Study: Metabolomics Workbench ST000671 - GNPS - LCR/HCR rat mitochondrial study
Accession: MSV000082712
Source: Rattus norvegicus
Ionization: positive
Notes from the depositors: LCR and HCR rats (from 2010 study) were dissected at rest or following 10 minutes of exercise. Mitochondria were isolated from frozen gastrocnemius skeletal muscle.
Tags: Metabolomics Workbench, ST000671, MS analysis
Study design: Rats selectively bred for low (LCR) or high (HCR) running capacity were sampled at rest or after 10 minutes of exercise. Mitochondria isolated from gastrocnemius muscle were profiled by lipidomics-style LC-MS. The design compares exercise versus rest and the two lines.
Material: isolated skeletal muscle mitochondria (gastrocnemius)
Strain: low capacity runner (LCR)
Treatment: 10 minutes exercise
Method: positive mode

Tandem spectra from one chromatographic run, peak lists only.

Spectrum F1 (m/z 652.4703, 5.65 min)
652.4681 999
650.4551 87
133.0903 32
102.1274 30
131.0832 20
475.7787 19

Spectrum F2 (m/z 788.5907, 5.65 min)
647.5031 999
730.5385 140
788.6006 56
184.0738 56
337.2680 22

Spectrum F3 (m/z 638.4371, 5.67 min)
621.3051 999
509.1844 258
335.1743 139
565.2343 132
433.1593 94
453.1143 60
397.0570 43
223.0571 42
88.1112 38
271.2101 28
279.1230 22

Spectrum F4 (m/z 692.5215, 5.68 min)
692.5248 999
184.0726 229
124.9969 19

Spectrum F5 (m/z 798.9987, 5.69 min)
184.0777 999
391.2785 513
387.2912 453
385.2634 452

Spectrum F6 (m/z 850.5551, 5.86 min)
651.5303 999
850.5619 815
647.5093 153
832.5725 36
184.0685 36
792.5390 31
763.4649 23

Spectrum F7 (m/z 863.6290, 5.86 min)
780.5457 999
678.5519 945
677.5656 435
603.5112 193
603.5305 179
184.0739 163
780.5862 102
805.5693 92
651.5185 83
648.4995 82
854.9998 71
804.5822 69
623.5131 40
220.1681 36

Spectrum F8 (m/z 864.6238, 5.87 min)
806.5643 999
864.6292 171
184.0717 127

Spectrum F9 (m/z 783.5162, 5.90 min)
184.0736 999
185.0762 149
124.9996 34
781.0701 23

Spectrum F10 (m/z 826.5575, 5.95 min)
826.5621 999
627.5346 669
768.5591 180
651.5349 105
341.3045 77
184.0733 66
791.5183 38
641.5491 23
808.5741 14

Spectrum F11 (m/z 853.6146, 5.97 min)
795.5750 999
654.5560 551
653.5550 387
670.4863 378
668.5609 235
652.5364 228
184.0767 219
794.4711 208
794.5574 164
794.5873 140
844.9478 132
836.5524 115
794.5409 112
508.3748 102

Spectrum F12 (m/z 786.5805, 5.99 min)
786.5823 999
645.4836 271
184.0729 126
743.4577 120
603.5413 43
186.0788 37
623.4963 35
185.0762 33
164.0061 26
623.5160 21
783.9666 18
663.4949 16
603.5150 13
478.2463 10
